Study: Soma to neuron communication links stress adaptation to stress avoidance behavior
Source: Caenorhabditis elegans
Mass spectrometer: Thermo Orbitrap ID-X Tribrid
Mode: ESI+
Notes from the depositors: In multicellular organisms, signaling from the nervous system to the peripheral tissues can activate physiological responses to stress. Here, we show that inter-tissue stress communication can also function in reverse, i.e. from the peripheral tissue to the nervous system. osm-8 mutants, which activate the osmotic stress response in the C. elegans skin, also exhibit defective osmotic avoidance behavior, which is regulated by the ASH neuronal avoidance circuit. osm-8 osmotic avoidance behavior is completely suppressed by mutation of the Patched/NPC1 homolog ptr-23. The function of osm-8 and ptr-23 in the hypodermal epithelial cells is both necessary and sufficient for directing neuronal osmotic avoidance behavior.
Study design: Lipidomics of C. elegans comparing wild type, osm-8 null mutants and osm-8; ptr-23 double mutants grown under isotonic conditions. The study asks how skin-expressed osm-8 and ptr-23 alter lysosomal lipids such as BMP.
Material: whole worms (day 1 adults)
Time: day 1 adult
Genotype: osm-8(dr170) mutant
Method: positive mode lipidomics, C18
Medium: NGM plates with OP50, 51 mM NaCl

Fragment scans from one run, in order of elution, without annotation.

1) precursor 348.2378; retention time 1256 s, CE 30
mz = { 58.5565, 88.1116, 93.7211, 102.1274, 126.5760, 137.5214, 140.2674, 284.0103 };
relInt = { 65, 100, 59, 65, 68, 63, 64, 62 };

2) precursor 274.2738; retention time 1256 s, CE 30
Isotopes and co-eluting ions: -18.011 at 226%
mz = { 64.7438, 103.9238, 108.4515, 163.7323, 208.7004, 233.7160, 274.2736 };
relInt = { 11, 13, 12, 14, 16, 12, 100 };

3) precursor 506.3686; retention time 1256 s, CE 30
mz = { 72.3488, 81.9210, 88.1119, 97.5058, 101.4591, 102.1277, 177.3690 };
relInt = { 14, 13, 100, 13, 12, 29, 12 };

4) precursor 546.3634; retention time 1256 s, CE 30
mz = { 88.1120, 102.1275, 225.1499, 424.4700, 432.3123 };
relInt = { 100, 60, 34, 37, 34 };

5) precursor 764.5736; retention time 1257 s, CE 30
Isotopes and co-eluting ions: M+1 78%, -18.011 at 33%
mz = { 88.1121, 100.9739, 102.1275, 123.7990 };
relInt = { 2, 2, 100, 2 };

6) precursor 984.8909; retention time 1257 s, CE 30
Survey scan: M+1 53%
mz = { 103.1311, 201.0458, 246.1905, 624.0544, 670.0629 };
relInt = { 100, 34, 33, 33, 35 };

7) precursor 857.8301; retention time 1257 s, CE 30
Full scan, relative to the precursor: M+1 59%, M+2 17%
mz = { 95.0854, 97.1013, 109.1016, 137.1326, 202.1141, 265.2513 };
relInt = { 80, 95, 100, 56, 51, 58 };

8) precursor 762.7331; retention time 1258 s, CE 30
mz = { 88.1122, 90.0489, 198.2441, 273.1104 };
relInt = { 100, 88, 95, 93 };

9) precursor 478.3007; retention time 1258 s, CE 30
mz = { 88.1119, 102.1275 };
relInt = { 100, 2 };

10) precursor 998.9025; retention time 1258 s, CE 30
mz = { 197.6926, 210.8367, 295.7278 };
relInt = { 99, 90, 100 };

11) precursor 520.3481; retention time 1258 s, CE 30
mz = { 75.6804, 88.1121, 102.1277, 370.0070 };
relInt = { 26, 94, 100, 28 };

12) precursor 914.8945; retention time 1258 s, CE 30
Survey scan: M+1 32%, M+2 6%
mz = { 102.1275, 103.1309, 107.0853, 109.1012, 121.1012, 135.1169, 163.1479, 600.5076, 601.5103, 614.5212, 615.5240, 617.5431, 618.5521, 619.5521 };
relInt = { 100, 10, 3, 3, 3, 3, 3, 4, 5, 4, 5, 3, 6, 5 };

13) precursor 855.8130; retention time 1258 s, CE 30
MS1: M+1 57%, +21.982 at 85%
mz = { 123.0431, 250.2541, 769.5407 };
relInt = { 89, 100, 85 };

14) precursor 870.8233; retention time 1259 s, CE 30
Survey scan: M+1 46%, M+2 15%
mz = { 178.4080, 259.1999, 276.9759 };
relInt = { 90, 100, 93 };

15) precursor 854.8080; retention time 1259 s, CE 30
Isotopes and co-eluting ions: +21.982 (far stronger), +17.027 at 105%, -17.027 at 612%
mz = { 250.2525, 376.3188, 642.2402 };
relInt = { 100, 47, 48 };

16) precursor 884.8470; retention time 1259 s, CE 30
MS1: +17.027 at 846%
mz = { 118.3181, 135.1165 };
relInt = { 79, 100 };

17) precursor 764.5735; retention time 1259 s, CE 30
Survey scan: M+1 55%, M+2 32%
mz = { 102.1275, 103.1314, 133.0188, 139.8621 };
relInt = { 100, 19, 6, 4 };

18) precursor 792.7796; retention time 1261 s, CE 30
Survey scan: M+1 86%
mz = { 102.1277, 198.9970, 355.1009, 442.3878, 707.0723 };
relInt = { 93, 84, 100, 85, 90 };

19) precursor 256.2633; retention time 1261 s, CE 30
mz = { 179.1366, 194.0090, 256.2633 };
relInt = { 8, 18, 100 };

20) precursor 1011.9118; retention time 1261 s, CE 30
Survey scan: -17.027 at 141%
mz = { 119.1533, 251.0902, 282.0811, 913.6718 };
relInt = { 82, 100, 77, 91 };

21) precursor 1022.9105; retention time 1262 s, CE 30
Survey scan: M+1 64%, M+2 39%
mz = { 113.8251, 271.4668, 296.2684, 531.6353 };
relInt = { 100, 95, 92, 83 };

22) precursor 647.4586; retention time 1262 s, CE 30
mz = { 118.2701, 155.4616, 161.5010, 184.3351, 420.4495, 647.4604 };
relInt = { 29, 31, 28, 34, 38, 100 };

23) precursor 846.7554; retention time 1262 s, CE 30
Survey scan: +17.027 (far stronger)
mz = { 96.5034, 171.6201, 245.6811, 354.1044, 561.4871, 589.5145 };
relInt = { 41, 39, 38, 41, 100, 44 };

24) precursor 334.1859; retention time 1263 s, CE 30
mz = { 55.0291, 68.6442, 84.9308, 134.0774, 199.2832 };
relInt = { 100, 73, 85, 85, 86 };

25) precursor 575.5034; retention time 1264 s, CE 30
mz = { 67.0542, 69.0700, 81.0701, 83.0856, 88.1123, 95.0855, 97.1011, 109.1011, 121.1011, 135.1169, 149.1323, 163.1493, 251.2366, 575.5070 };
relInt = { 15, 31, 30, 32, 25, 26, 20, 31, 21, 15, 14, 12, 18, 100 };

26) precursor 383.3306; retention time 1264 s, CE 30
mz = { 51.9076, 88.1119, 215.8790, 247.2409, 383.3298 };
relInt = { 15, 26, 14, 18, 100 };

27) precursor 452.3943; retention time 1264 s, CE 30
mz = { 61.9288, 88.1124, 89.0598, 133.0862, 151.9704, 177.1133, 239.1494, 299.0238, 315.8490, 426.0777 };
relInt = { 42, 48, 100, 98, 43, 40, 84, 34, 35, 36 };

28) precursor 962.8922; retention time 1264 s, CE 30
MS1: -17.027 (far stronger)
mz = { 102.1278, 103.1315, 180.0580, 223.0262, 432.3447 };
relInt = { 100, 29, 25, 26, 25 };

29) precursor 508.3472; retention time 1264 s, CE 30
mz = { 88.1117, 102.1276, 117.0767, 133.9713 };
relInt = { 100, 27, 16, 14 };

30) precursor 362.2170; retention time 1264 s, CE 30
mz = { 88.1120, 309.4202 };
relInt = { 100, 37 };

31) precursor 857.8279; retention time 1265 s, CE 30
mz = { 93.0699, 95.0855, 97.1011, 121.1007, 133.9149, 325.2749, 330.8687, 589.5179, 663.2628 };
relInt = { 47, 100, 55, 35, 35, 38, 35, 95, 39 };

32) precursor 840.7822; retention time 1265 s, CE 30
mz = { 103.8124, 174.1231, 218.2602 };
relInt = { 100, 69, 65 };

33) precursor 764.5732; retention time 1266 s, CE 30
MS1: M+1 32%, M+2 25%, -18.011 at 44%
mz = { 102.1275, 109.5081, 242.2054, 666.4491 };
relInt = { 100, 3, 2, 2 };

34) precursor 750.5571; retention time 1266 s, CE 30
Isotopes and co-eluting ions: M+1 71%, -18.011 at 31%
mz = { 88.1119, 96.5616, 106.0710, 123.8204, 381.4781 };
relInt = { 100, 3, 3, 3, 3 };

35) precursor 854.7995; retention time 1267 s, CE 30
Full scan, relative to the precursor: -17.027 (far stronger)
mz = { 95.0857, 98.9250, 194.8411, 233.8060, 566.5168 };
relInt = { 100, 70, 60, 64, 98 };

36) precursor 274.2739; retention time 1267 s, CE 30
mz = { 56.4692, 73.5286, 75.0765, 86.6950, 91.4324, 100.4799, 207.4889, 236.3553, 274.2738 };
relInt = { 16, 16, 17, 15, 17, 16, 15, 18, 100 };

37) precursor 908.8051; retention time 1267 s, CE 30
mz = { 102.1274, 120.9598, 233.1891, 282.9143, 589.5472, 604.5315, 611.5373, 618.5607, 626.5201 };
relInt = { 100, 6, 6, 6, 11, 9, 8, 7, 9 };

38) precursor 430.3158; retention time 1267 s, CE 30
mz = { 88.1122, 102.1279, 117.1052, 148.1403 };
relInt = { 100, 48, 37, 38 };

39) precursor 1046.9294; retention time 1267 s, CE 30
mz = { 463.7884, 573.4147, 589.5218, 603.5328, 617.5573, 747.6553 };
relInt = { 56, 61, 100, 81, 50, 78 };

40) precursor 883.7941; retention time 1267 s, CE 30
mz = { 95.0861, 250.2525, 309.7159, 360.6785, 625.4816 };
relInt = { 78, 99, 74, 100, 85 };

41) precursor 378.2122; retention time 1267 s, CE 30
mz = { 77.5994, 91.1595, 115.3856 };
relInt = { 74, 100, 91 };

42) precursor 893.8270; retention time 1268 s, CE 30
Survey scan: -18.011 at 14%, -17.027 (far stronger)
mz = { 121.8509, 130.9731, 325.2734, 560.7488, 591.5197, 603.5311, 625.5161 };
relInt = { 68, 64, 95, 65, 82, 89, 100 };

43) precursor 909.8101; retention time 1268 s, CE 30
mz = { 102.1276, 111.2737, 137.3561, 158.3957, 394.5550, 633.4606 };
relInt = { 100, 12, 15, 16, 16, 14 };

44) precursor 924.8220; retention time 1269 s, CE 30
mz = { 101.2665, 102.1278, 111.7457 };
relInt = { 27, 100, 22 };

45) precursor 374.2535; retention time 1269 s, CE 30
mz = { 61.1869, 88.1118, 102.1276, 260.5357 };
relInt = { 30, 100, 56, 32 };

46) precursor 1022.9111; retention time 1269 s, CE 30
mz = { 139.3927, 177.4113, 236.9344, 987.4887 };
relInt = { 80, 98, 100, 94 };

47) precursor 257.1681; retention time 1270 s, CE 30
mz = { 77.0343, 175.0903, 213.0341, 257.1682 };
relInt = { 14, 19, 13, 100 };

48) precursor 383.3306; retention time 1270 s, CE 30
mz = { 95.0852, 102.1275, 233.2617, 247.2433, 351.0662, 383.3299 };
relInt = { 20, 17, 16, 21, 16, 100 };

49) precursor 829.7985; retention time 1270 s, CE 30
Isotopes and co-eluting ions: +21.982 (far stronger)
mz = { 109.1005, 523.4742, 570.5436 };
relInt = { 21, 41, 100 };

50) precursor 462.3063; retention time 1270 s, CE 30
mz = { 64.4694, 64.5788, 64.6868, 74.2761, 88.1119, 102.1283, 259.1407 };
relInt = { 21, 25, 21, 19, 100, 44, 20 };

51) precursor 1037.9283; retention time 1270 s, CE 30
mz = { 162.1082, 169.6905, 364.5176, 455.8929, 530.5207 };
relInt = { 100, 80, 95, 100, 86 };

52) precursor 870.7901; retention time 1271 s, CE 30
mz = { 95.0857, 121.1013, 135.1172, 150.1983, 274.2796, 603.5372, 691.7842 };
relInt = { 33, 32, 31, 26, 27, 100, 27 };

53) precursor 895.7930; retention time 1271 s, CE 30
mz = { 151.9818, 173.1662, 214.1481, 593.5387, 594.5455, 605.5380, 613.5210, 616.5311, 626.5172, 629.2953, 833.4551 };
relInt = { 59, 62, 57, 56, 70, 55, 100, 54, 74, 59, 73 };

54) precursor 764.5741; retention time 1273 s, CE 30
mz = { 102.1275, 103.1312, 187.2156, 282.9944 };
relInt = { 100, 3, 2, 2 };

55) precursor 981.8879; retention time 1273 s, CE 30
mz = { 111.8655, 340.7654, 390.2666, 598.3073, 678.4367 };
relInt = { 88, 92, 84, 92, 100 };

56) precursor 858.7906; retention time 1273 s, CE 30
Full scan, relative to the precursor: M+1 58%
mz = { 124.9528, 168.0545, 310.4161, 350.1700 };
relInt = { 84, 88, 100, 98 };

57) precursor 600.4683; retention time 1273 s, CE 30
mz = { 88.1117, 89.0598, 276.0598, 362.7672, 562.7786 };
relInt = { 54, 100, 39, 41, 43 };

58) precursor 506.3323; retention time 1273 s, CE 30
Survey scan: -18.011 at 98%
mz = { 88.1120, 102.1274, 126.7456, 173.4096, 192.7586 };
relInt = { 100, 53, 21, 26, 24 };

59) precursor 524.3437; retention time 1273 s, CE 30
mz = { 88.1120, 139.9554, 190.6425, 224.6477, 243.1622 };
relInt = { 100, 50, 47, 49, 54 };

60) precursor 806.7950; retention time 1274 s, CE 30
mz = { 93.0679, 161.1664, 173.9219, 176.9918, 577.9703, 646.9734 };
relInt = { 99, 100, 98, 87, 96, 100 };

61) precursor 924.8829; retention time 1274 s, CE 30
mz = { 102.1278, 110.8675, 322.1586, 411.3621, 640.1218 };
relInt = { 100, 38, 38, 37, 42 };

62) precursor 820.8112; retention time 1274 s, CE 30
mz = { 153.7451, 693.1428 };
relInt = { 95, 100 };

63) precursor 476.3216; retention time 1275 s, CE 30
mz = { 60.2684, 62.1562, 62.3571, 84.3968, 88.1122, 102.1278, 266.6920 };
relInt = { 44, 41, 42, 39, 100, 87, 48 };

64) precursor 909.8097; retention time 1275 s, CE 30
mz = { 97.0944, 113.0502, 186.0482 };
relInt = { 96, 99, 100 };

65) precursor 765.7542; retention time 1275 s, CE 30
mz = { 90.0098, 102.1275, 103.1313, 146.0532, 748.9180 };
relInt = { 4, 100, 18, 5, 5 };

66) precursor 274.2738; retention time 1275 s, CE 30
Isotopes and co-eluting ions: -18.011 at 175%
mz = { 82.0555, 102.9170, 220.2358, 274.2735 };
relInt = { 13, 15, 14, 100 };

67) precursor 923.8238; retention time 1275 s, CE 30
mz = { 102.1275, 138.0107, 269.3238, 283.1990 };
relInt = { 100, 12, 14, 12 };

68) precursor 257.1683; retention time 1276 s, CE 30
mz = { 82.8843, 107.1437, 175.0902, 239.7816, 257.1682 };
relInt = { 8, 10, 19, 9, 100 };

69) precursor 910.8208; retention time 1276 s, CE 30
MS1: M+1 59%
mz = { 97.1014, 121.1016, 145.1017, 161.1329, 201.1640, 591.5734, 598.5339, 611.5436, 625.5181, 801.2564 };
relInt = { 25, 28, 21, 32, 22, 100, 21, 41, 42, 21 };

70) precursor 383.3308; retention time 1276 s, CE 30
mz = { 53.6523, 57.6889, 94.9173, 106.2682, 148.4226, 240.8905, 383.3308 };
relInt = { 17, 14, 14, 13, 16, 16, 100 };

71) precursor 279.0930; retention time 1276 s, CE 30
mz = { 74.4162, 82.2232, 100.6454, 139.7136, 149.0232, 279.0934 };
relInt = { 4, 4, 4, 4, 100, 7 };

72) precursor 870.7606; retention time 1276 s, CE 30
mz = { 95.0856, 117.0903, 193.9211, 585.4890, 870.7605 };
relInt = { 16, 14, 18, 24, 100 };

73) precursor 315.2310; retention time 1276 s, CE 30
mz = { 54.3820, 68.6859, 88.1118, 115.4795, 250.9235 };
relInt = { 17, 19, 100, 20, 18 };

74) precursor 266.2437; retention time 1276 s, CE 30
mz = { 55.4060, 60.3152, 72.0814, 102.1275, 127.3064, 150.4597, 175.4679, 199.8568, 259.6609 };
relInt = { 5, 6, 5, 100, 6, 5, 6, 6, 5 };

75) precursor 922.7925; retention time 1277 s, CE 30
mz = { 102.1277, 388.0754, 536.6263, 626.5108, 639.5313, 922.7911 };
relInt = { 18, 5, 6, 6, 5, 100 };

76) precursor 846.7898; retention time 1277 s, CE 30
mz = { 123.1157, 194.9985, 561.4923, 563.4995, 576.5019, 577.5469, 601.5530, 768.3093 };
relInt = { 70, 70, 88, 88, 79, 100, 71, 86 };

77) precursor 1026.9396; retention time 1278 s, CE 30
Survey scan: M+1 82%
mz = { 136.2980, 251.2616, 269.2039, 272.4929, 491.8830 };
relInt = { 82, 100, 84, 89, 89 };

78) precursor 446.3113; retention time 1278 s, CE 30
mz = { 54.5232, 80.4363, 88.1120, 91.9747, 102.1276, 134.7918, 139.5794 };
relInt = { 30, 35, 100, 32, 67, 30, 34 };

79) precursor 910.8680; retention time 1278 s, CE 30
mz = { 95.0854, 96.9381, 97.1014, 136.1008, 145.1018, 591.5755, 625.5219 };
relInt = { 61, 31, 33, 36, 31, 87, 100 };

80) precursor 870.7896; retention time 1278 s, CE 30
mz = { 160.1496, 188.6101 };
relInt = { 91, 100 };

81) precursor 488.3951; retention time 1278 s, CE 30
mz = { 59.0315, 88.1120, 102.1278, 179.9073, 180.1111, 355.7510, 361.1711 };
relInt = { 32, 100, 83, 32, 30, 40, 38 };

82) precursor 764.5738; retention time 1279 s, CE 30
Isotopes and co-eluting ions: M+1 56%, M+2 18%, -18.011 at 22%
mz = { 102.1275, 102.8877 };
relInt = { 100, 2 };

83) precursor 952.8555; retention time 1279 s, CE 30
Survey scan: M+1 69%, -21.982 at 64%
mz = { 102.1283, 162.9959, 246.1109, 476.5250, 586.2482, 940.0034 };
relInt = { 100, 86, 86, 82, 97, 84 };

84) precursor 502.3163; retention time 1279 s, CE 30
mz = { 54.2963, 65.7605, 83.5259, 88.1118, 102.1279, 135.4924, 249.5553 };
relInt = { 10, 10, 9, 100, 23, 10, 10 };

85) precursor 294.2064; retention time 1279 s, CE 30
mz = { 50.0623, 118.8472, 187.8471, 221.1195 };
relInt = { 97, 98, 93, 100 };

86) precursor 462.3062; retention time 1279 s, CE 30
mz = { 52.0173, 83.2792, 88.1123, 102.1274 };
relInt = { 32, 34, 100, 72 };

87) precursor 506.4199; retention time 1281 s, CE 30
mz = { 60.0475, 60.4310, 61.7750, 88.1120, 98.8057, 102.1275, 250.6846, 454.6279 };
relInt = { 25, 26, 26, 100, 26, 52, 21, 28 };

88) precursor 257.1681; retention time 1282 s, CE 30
mz = { 56.6568, 69.0992, 74.5633, 197.5159, 257.1679 };
relInt = { 9, 8, 10, 9, 100 };

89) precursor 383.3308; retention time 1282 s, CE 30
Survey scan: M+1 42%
mz = { 50.2216, 52.6770, 88.1122, 383.3299 };
relInt = { 19, 16, 23, 100 };

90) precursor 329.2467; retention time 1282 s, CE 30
mz = { 64.9404, 88.1119, 102.1275, 183.8561 };
relInt = { 20, 35, 100, 19 };

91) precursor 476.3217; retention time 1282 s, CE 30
mz = { 61.0855, 80.0332, 88.1119, 193.0516 };
relInt = { 31, 30, 100, 32 };
